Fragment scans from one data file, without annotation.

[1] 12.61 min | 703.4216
LARGE (over 20%) | 703.422
MEDIUM (5 to 20%) | 701.406
SMALL (up to 5%) | 319.177 351.205 365.220 615.369 637.353 638.355 639.368 669.379 670.383 671.391 672.399
